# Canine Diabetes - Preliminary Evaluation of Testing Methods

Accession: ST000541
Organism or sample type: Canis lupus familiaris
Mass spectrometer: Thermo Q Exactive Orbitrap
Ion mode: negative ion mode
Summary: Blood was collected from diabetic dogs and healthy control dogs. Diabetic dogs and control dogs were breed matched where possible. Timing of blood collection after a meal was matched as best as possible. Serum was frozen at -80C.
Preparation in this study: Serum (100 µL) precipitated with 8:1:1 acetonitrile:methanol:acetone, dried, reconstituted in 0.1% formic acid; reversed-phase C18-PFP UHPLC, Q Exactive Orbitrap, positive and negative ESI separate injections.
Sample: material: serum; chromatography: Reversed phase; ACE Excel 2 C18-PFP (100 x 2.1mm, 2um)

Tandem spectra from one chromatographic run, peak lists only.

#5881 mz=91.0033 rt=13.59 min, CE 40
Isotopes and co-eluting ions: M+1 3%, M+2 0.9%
# top (over 70%)
65.014, 61.896, 60.040

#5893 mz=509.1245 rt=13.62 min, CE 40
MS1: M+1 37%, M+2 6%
# top (over 70%)
99.926
# high (30 to 70%)
509.125, 92.082
# mid (10 to 30%)
170.114, 156.905, 270.875, 62.894, 182.128

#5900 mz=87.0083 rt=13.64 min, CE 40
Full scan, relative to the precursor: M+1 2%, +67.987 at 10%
# top (over 70%)
87.008
# mid (10 to 30%)
80.923

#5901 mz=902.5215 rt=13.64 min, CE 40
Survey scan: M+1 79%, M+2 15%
# top (over 70%)
116.929
# low (up to 10%)
99.925, 695.821, 92.083, 82.107

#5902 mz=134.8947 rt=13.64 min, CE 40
# top (over 70%)
134.895
# low (up to 10%)
99.926

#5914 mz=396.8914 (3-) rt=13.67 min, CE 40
# top (over 70%)
96.960
# mid (10 to 30%)
116.928
# low (up to 10%)
252.617, 351.256, 583.802, 102.933, 157.938

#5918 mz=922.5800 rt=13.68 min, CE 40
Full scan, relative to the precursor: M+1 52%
# top (over 70%)
112.986
# high (30 to 70%)
504.945, 906.116, 299.374, 297.287

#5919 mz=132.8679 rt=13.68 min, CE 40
# top (over 70%)
132.868
# low (up to 10%)
65.014, 97.931, 92.084

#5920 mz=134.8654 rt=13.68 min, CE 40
# top (over 70%)
134.866
# mid (10 to 30%)
99.926

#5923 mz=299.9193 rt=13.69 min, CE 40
# top (over 70%)
92.085
# mid (10 to 30%)
186.936, 148.077

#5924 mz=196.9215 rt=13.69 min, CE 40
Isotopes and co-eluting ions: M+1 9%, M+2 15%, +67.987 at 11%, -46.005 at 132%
# top (over 70%)
94.927, 178.892, 181.002
# high (30 to 70%)
68.996, 92.083, 106.926, 61.988, 92.929

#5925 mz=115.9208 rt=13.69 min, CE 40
# top (over 70%)
99.926
# low (up to 10%)
97.931, 89.014, 115.921
